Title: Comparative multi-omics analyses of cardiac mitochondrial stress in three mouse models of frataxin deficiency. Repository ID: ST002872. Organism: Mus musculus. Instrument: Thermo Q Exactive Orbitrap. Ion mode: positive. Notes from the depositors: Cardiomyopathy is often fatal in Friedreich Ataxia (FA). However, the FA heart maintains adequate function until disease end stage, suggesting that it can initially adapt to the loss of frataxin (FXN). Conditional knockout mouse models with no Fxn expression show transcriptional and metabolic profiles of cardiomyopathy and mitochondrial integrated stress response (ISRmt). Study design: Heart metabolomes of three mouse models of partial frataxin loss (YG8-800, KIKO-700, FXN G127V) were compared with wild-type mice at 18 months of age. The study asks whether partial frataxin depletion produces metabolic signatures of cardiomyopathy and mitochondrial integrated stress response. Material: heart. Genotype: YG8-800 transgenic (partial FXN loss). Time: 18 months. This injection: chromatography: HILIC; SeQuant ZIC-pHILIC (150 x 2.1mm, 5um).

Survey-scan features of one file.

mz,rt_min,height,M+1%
150.077,18.97,5.1e4,-
224.078,18.97,4.9e4,-
121.038,18.97,4.6e4,-
242.124,18.97,4.6e4,-
536.165,18.97,4.6e4,-
232.119,18.97,4.6e4,-
182.104,18.99,9.8e4,-
234.098,18.99,6.4e4,-
243.108,18.99,6.3e4,-
107.070,18.99,5.8e4,-
151.047,18.99,5.3e4,-
174.076,18.99,5.2e4,-
224.103,18.99,5.0e4,-
71.060,18.99,4.9e4,-
164.056,18.99,4.6e4,-
128.107,19.01,9.7e4,-
250.093,19.01,7.0e4,-
327.008,19.01,4.9e4,-
248.078,19.03,1.0e5,-
308.091,19.03,7.4e4,-
122.060,19.03,6.5e4,-
214.091,19.03,5.1e4,-
185.165,19.03,4.0e4,-
102.091,19.05,2.3e5,-
112.076,19.05,9.0e4,-
97.040,19.05,8.7e4,-
177.113,19.05,5.4e4,-
125.096,19.05,5.3e4,-
80.049,19.05,4.7e4,-
202.108,19.05,4.2e4,-
100.063,19.07,3.5e5,-
99.079,19.07,3.3e5,-
128.070,19.07,2.1e5,-
136.022,19.07,2.1e5,-
82.052,19.07,1.6e5,-
462.146,19.07,1.0e5,-
98.060,19.07,1.0e5,-
392.287,19.07,9.2e4,-
161.082,19.07,8.7e4,-
178.097,19.07,8.4e4,-
150.102,19.07,8.3e4,-
115.075,19.07,8.2e4,-
190.108,19.07,7.9e4,-
165.066,19.07,7.1e4,-
213.159,19.07,6.5e4,-
259.190,19.07,5.8e4,-
188.093,19.07,5.2e4,-
171.138,19.07,5.1e4,-
176.082,19.07,4.9e4,-
195.124,19.07,4.7e4,-
72.081,19.07,4.3e4,-
84.081,19.07,3.8e4,-
149.023,19.09,1.7e5,-
115.095,19.09,1.3e5,-
141.091,19.09,9.6e4,-
204.123,19.09,7.1e4,-
370.052,19.09,5.9e4,-
136.075,19.09,4.9e4,-
186.185,19.09,3.9e4,-
349.074,19.09,3.4e4,-
143.107,19.11,1.1e5,-
127.075,19.11,6.2e4,-
234.077,19.13,2.7e5,-
128.953,19.13,2.6e5,-
204.045,19.13,1.8e5,-
164.930,19.13,1.8e5,-
198.001,19.13,1.7e5,-
144.023,19.13,1.6e5,-
222.001,19.13,1.4e5,-
130.086,19.13,1.3e5,-
428.036,19.13,1.2e5,-
203.061,19.13,1.1e5,-
145.007,19.13,1.1e5,-
175.119,19.13,9.9e4,-
128.143,19.13,9.8e4,-
275.978,19.13,8.8e4,-
144.102,19.13,8.7e4,-
161.117,19.13,6.7e4,-
246.055,19.13,6.4e4,-
240.011,19.13,6.3e4,-
93.021,19.13,4.9e4,-
147.113,19.13,4.7e4,-
125.060,19.13,4.4e4,-
227.060,19.15,1.7e5,-
